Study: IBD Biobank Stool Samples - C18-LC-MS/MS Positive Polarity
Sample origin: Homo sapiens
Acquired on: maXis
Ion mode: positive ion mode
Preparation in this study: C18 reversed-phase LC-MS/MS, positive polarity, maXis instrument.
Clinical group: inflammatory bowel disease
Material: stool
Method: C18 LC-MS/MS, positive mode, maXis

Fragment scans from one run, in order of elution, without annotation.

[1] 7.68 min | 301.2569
strong (>25%):
93.062, 97.093, 105.063, 109.098, 110.110, 121.054, 121.092, 137.084, 137.121, 149.123, 150.132, 151.988, 154.076, 161.127, 173.126, 182.027, 188.237, 192.168, 199.132, 201.151, 202.065, 202.122, 203.033, 204.034, 214.112, 240.223, 241.123, 243.192, 244.136, 247.204, 258.145, 265.232, 273.804, 283.138, 295.139, 299.292

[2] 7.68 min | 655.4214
weak (<5%):
184.999, 199.014, 215.042, 271.068, 299.099, 333.130, 336.156, 339.166, 340.165, 351.137, 351.228, 352.233, 354.174, 356.233, 357.175, 374.187, 375.177, 637.412
medium (5-25%):
335.153, 338.166, 353.176, 356.175, 373.179, 655.419
strong (>25%):
337.163, 355.172

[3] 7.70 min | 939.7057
weak (<5%):
321.196, 341.193, 345.218, 359.217, 376.225, 637.436, 642.461
medium (5-25%):
339.204, 340.206, 358.217, 375.223, 641.460
strong (>25%):
357.213, 639.455, 640.458

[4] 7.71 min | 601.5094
weak (<5%):
107.080, 111.075, 111.111, 151.140, 164.142, 165.155, 241.205
medium (5-25%):
97.096, 109.095, 121.095, 125.090, 135.110, 139.105, 143.099, 149.125, 153.120, 157.114, 163.140, 167.134, 171.130, 177.155, 181.149, 185.144, 191.170, 195.164, 199.159, 209.179, 213.174, 227.189, 248.232, 266.242, 284.252, 301.126
strong (>25%):
247.230, 265.239, 283.249

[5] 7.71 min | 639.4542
weak (<5%):
103.030, 133.075, 144.082, 153.121, 168.123, 175.018, 177.101, 184.189, 190.196, 247.225, 275.179, 324.239, 324.318, 335.243, 337.199, 342.197, 343.205, 357.302, 362.221, 376.232, 482.319
medium (5-25%):
321.194, 322.201, 323.237, 337.091, 337.257, 341.192, 355.176, 357.147, 359.219, 639.454
strong (>25%):
339.203, 340.208, 357.213, 358.216, 375.221

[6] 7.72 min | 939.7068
weak (<5%):
340.208, 341.194, 345.220, 359.220, 376.226, 637.437, 642.462
medium (5-25%):
339.204, 358.216, 375.222, 641.460
strong (>25%):
357.214, 639.456, 640.459

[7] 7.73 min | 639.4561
weak (<5%):
135.050, 135.114, 139.157, 155.004, 234.958, 245.095, 266.239, 285.124, 296.872, 318.170, 322.198, 337.107, 337.218, 338.086, 357.089, 359.209, 361.205, 380.223, 435.866, 450.368, 636.398
medium (5-25%):
133.077, 323.240, 324.245, 337.159, 337.254, 340.206, 341.194, 343.209, 358.215, 376.226, 639.452
strong (>25%):
321.194, 339.203, 357.214, 375.223

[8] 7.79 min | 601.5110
weak (<5%):
95.081, 107.080, 123.111, 205.185, 223.194
medium (5-25%):
109.096, 111.075, 111.112, 121.095, 125.091, 135.110, 139.105, 143.100, 149.125, 153.119, 157.115, 163.140, 165.155, 167.135, 171.130, 177.155, 181.150, 185.145, 191.170, 195.165, 199.159, 209.180, 213.175, 227.190, 248.233, 266.244, 284.253, 301.127
strong (>25%):
247.230, 265.240, 283.250

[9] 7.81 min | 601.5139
weak (<5%):
115.069, 137.126, 165.155
medium (5-25%):
109.097, 111.113, 121.096, 123.111, 125.091, 135.111, 139.105, 143.101, 149.126, 151.140, 153.121, 157.115, 163.141, 167.135, 171.130, 177.156, 181.151, 185.145, 191.171, 195.166, 199.160, 205.186, 209.180, 213.175, 223.195, 227.191, 248.234, 266.244, 284.253, 301.127
strong (>25%):
247.231, 265.241, 283.251

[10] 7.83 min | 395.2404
medium (5-25%):
107.081, 128.952, 140.994, 144.953, 146.982, 169.011, 170.987, 177.025, 179.039, 185.000, 185.033, 189.032, 197.043, 206.056, 207.072, 215.058, 238.058, 255.055, 281.095, 333.143, 334.139, 336.163, 338.173, 339.207, 353.169, 354.168, 355.226, 356.127, 356.179, 357.215, 374.136
strong (>25%):
335.153, 337.170, 351.148, 355.182, 395.240

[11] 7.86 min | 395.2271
medium (5-25%):
140.988, 147.106, 149.016, 155.000, 173.987, 179.042, 184.996, 187.034, 189.000, 191.037, 193.057, 198.020, 198.132, 213.021, 223.022, 255.049, 257.065, 275.949, 321.190, 333.131, 333.232, 336.153, 338.157, 339.188, 349.303, 351.130, 352.919, 353.153, 354.163, 355.227, 356.171, 371.166
strong (>25%):
335.142, 337.158, 355.167, 395.228

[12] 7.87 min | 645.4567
weak (<5%):
102.064, 146.081, 169.104, 183.040, 195.158, 220.996, 238.129, 304.250, 316.142, 322.068, 327.027, 327.142, 333.195, 341.194, 342.199, 342.913, 343.283, 347.226, 361.203, 364.039, 375.159, 487.246, 534.381, 558.988
medium (5-25%):
117.082, 133.076, 165.114, 177.099, 321.217, 346.216, 348.235, 379.214, 630.386
strong (>25%):
343.197, 344.201, 345.213

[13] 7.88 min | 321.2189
medium (5-25%):
91.051, 93.065, 95.077, 107.080, 111.072, 120.913, 122.103, 125.086, 133.024, 134.097, 140.106, 146.959, 149.122, 152.031, 153.060, 153.115, 155.098, 161.123, 163.135, 164.140, 174.088, 175.065, 177.157, 189.158, 191.170, 202.046, 207.130, 211.154, 222.032, 227.162, 283.172, 287.129, 297.096
strong (>25%):
135.109, 247.224, 321.217

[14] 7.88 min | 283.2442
medium (5-25%):
91.048, 93.062, 97.094, 98.058, 105.062, 108.081, 109.094, 111.072, 111.107, 115.068, 122.095, 125.087, 133.093, 136.112, 137.124, 150.127, 167.131, 178.158, 181.146, 191.165, 195.161, 209.175, 224.116, 247.226, 254.121, 265.237
strong (>25%):
95.080, 97.058, 107.078, 121.093, 135.108, 139.101, 149.122, 153.117, 163.137, 177.150

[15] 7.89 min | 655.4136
weak (<5%):
188.993, 195.054, 213.012, 217.022, 243.045, 259.050, 283.080, 299.096, 301.086, 334.111, 339.165, 341.153, 359.160, 359.231, 374.173, 389.176, 392.178, 599.207, 653.409
medium (5-25%):
321.218, 335.143, 336.154, 338.161, 354.159, 356.170, 357.174, 369.146, 372.165, 373.166, 375.156, 391.172, 655.411
strong (>25%):
337.159, 353.155, 355.168, 371.162

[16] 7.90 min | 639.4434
weak (<5%):
113.052, 136.992, 200.777, 307.170, 377.304
medium (5-25%):
146.090, 265.233, 288.252, 321.189, 322.189, 323.235, 336.114, 337.077, 337.246, 338.180, 338.240, 338.811, 340.201, 341.193, 344.208, 356.192, 357.255, 358.211, 359.201, 374.204, 376.220, 377.189, 637.429, 639.438
strong (>25%):
337.180, 339.197, 343.198, 355.191, 357.206, 373.202, 375.216

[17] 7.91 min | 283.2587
medium (5-25%):
91.055, 98.067, 105.069, 108.087, 110.104, 111.114, 123.115, 136.118, 140.114, 151.149, 153.125, 155.140, 165.160, 167.140, 181.159, 205.120, 205.191, 209.185, 210.109
strong (>25%):
93.069, 95.084, 97.063, 97.100, 107.083, 109.100, 111.078, 121.098, 125.092, 135.114, 139.109, 149.130, 163.145, 177.161, 191.175, 247.236, 265.245

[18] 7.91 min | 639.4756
weak (<5%):
138.134, 338.978, 340.062, 347.255, 354.209, 534.249
medium (5-25%):
146.085, 146.122, 192.189, 221.280, 299.167, 300.265, 321.209, 337.198, 337.260, 339.147, 340.219, 341.204, 344.215, 353.218, 356.212, 358.226, 359.233, 369.178, 374.228, 375.234, 376.240, 486.141, 621.466, 637.461, 639.472
strong (>25%):
339.214, 343.217, 355.209, 357.227, 373.221

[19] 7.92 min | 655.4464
weak (<5%):
71.886, 173.128, 283.113, 322.240, 324.254, 331.213, 343.778, 357.203, 358.268, 547.332, 599.250
medium (5-25%):
166.087, 184.981, 199.028, 251.071, 299.112, 310.102, 321.236, 335.163, 338.179, 339.181, 351.154, 352.166, 354.175, 356.188, 359.210, 369.169, 373.180, 375.175, 653.437, 655.452
strong (>25%):
337.176, 353.172, 355.186, 371.181, 372.185

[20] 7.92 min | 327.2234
medium (5-25%):
90.921, 93.066, 109.128, 111.072, 126.097, 133.098, 135.079, 135.116, 136.119, 137.076, 139.110, 140.120, 143.053, 151.072, 165.114, 167.146, 169.061, 173.112, 184.230, 186.218, 187.225, 193.921, 205.191, 206.029, 208.209, 223.102, 224.116, 232.929, 239.073, 243.041, 251.181, 285.170, 312.297, 324.183, 325.178
strong (>25%):
327.224

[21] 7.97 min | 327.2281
medium (5-25%):
92.986, 93.071, 117.077, 119.088, 132.097, 136.049, 143.122, 145.102, 147.110, 149.126, 150.094, 155.009, 159.114, 168.111, 178.996, 181.039, 186.222, 187.227, 195.116, 197.897, 214.258, 214.950, 215.144, 218.031, 219.110, 222.907, 228.810, 235.140, 244.961, 254.237, 259.055, 264.273, 271.188, 321.206, 325.211
strong (>25%):
327.230

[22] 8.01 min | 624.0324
weak (<5%):
186.962, 321.237, 327.231, 331.954, 351.959, 393.971, 413.976, 415.972, 455.987, 457.983, 475.994, 541.007, 558.016, 624.033
medium (5-25%):
477.988, 540.005
strong (>25%):
622.029

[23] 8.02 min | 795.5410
weak (<5%):
151.145, 186.121, 237.110, 263.866
medium (5-25%):
102.065, 113.060, 131.073, 133.085, 157.137, 177.112, 193.119, 254.963, 265.163, 270.243, 272.978, 303.169, 312.281, 363.284, 430.228, 441.348, 447.899, 462.257, 465.287, 467.359, 467.739, 493.219, 501.230, 552.190, 588.356, 649.890, 653.371, 698.422, 699.362, 743.847, 755.412
strong (>25%):
795.541

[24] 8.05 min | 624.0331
weak (<5%):
289.941, 321.238, 322.243, 323.247, 327.228, 331.954, 393.970, 413.978, 415.971, 455.986, 475.992, 477.989, 541.006, 558.015, 624.032
medium (5-25%):
540.005
strong (>25%):
622.029

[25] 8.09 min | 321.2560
medium (5-25%):
97.003, 105.073, 111.120, 113.977, 119.088, 133.106, 137.072, 143.049, 143.092, 149.136, 166.096, 167.804, 172.007, 172.075, 189.083, 197.092, 199.087, 199.166, 201.168, 202.131, 202.182, 208.126, 208.152, 209.128, 213.872, 227.088, 231.216, 241.206, 249.164, 252.163, 269.242, 273.191, 280.268, 287.193, 302.294
strong (>25%):
321.252

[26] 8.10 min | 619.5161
weak (<5%):
323.260, 478.009, 540.029, 558.039
medium (5-25%):
322.257
strong (>25%):
321.254

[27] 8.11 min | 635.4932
weak (<5%):
138.042, 143.081, 161.113, 181.928, 233.183, 258.105, 291.965, 303.191, 310.167, 314.693, 330.255, 335.272, 339.279, 343.241, 353.194, 355.363, 357.234, 358.241, 359.231, 371.208, 375.256, 441.408, 477.321, 488.282
medium (5-25%):
321.259, 322.264, 335.144, 337.123, 338.230, 339.228, 356.238, 374.250
strong (>25%):
337.227, 355.236, 373.248, 635.492

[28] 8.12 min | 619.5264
weak (<5%):
323.265, 393.994, 414.002, 415.999, 456.014, 476.022, 478.017, 558.051
medium (5-25%):
322.263, 540.038
strong (>25%):
321.260

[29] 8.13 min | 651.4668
weak (<5%):
174.996, 185.019, 189.017, 215.070, 217.065, 253.138, 273.091, 284.107, 285.118, 297.127, 301.127, 322.259, 335.183, 350.288, 352.195, 353.150, 354.202, 355.294, 356.213, 370.213, 374.211, 375.206, 388.228, 389.216, 391.217, 649.481
medium (5-25%):
271.098, 321.258, 351.191, 355.198, 369.212, 373.213, 651.467
strong (>25%):
353.197, 371.210, 372.212

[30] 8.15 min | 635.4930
weak (<5%):
111.122, 166.102, 177.122, 182.097, 183.120, 245.064, 245.128, 252.165, 271.221, 284.346, 318.229, 322.131, 334.237, 335.146, 335.232, 338.131, 343.241, 353.213, 355.298, 372.943, 376.923, 468.357, 494.298
medium (5-25%):
322.263, 337.123, 338.228, 339.228, 356.238, 357.247, 374.249, 425.230
strong (>25%):
321.259, 337.225, 355.236, 373.248, 635.490
